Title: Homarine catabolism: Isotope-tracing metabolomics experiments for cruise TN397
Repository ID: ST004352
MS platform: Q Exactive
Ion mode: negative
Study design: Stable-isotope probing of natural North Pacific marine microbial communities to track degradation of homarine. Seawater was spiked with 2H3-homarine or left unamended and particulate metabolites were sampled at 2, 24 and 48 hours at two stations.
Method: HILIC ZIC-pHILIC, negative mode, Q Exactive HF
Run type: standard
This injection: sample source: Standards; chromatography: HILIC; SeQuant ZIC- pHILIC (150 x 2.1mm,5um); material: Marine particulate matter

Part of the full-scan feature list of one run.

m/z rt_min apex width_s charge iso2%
61.987 9.40 3.0e6 20 - -
180.066 9.50 1.2e6 11 1 -
132.056 9.53 1.0e6 35 - -
103.039 9.53 7.9e5 34 - -
107.035 9.55 1.9e6 32 - -
114.055 9.62 5.4e5 11 - -
92.024 9.67 5.5e5 25 - -
187.108 9.70 3.4e6 11 1 -
61.987 9.82 2.9e6 15 - -
92.024 9.83 6.5e5 5 - -
80.964 9.85 7.6e5 17 - -
164.038 9.87 1.3e6 11 1 5
61.987 9.88 2.5e6 5 - -
61.987 9.94 2.7e6 13 - -
219.087 10.06 4.0e6 10 1 2
107.036 10.08 1.0e6 6 1 -
106.040 10.09 8.7e6 9 1 1
132.056 10.09 1.5e6 5 - -
120.056 10.09 6.6e5 9 1 -
105.045 10.09 6.1e5 9 - -
131.035 10.09 5.7e5 5 - -
121.051 10.09 5.4e5 6 - -
107.035 10.11 2.4e6 5 1 -
109.040 10.11 1.9e6 14 1 -
83.024 10.11 1.7e6 63 - -
91.029 10.11 1.4e6 15 - -
92.024 10.11 7.5e5 9 - -
82.029 10.11 5.3e5 14 - -
74.993 10.18 7.7e5 52 - -
383.115 10.23 1.2e6 15 - -
80.964 10.24 7.8e5 16 - -
133.051 10.30 6.8e5 4 - -
116.928 10.44 1.1e6 48 - -
74.993 10.44 8.5e5 17 - -
142.050 10.49 5.3e5 8 - -
160.061 10.50 3.3e6 9 1 8
107.035 10.52 2.5e6 9 1 -
121.051 10.52 8.6e5 4 - -
103.039 10.55 1.2e7 9 1 -
117.018 10.55 3.9e6 10 1 -
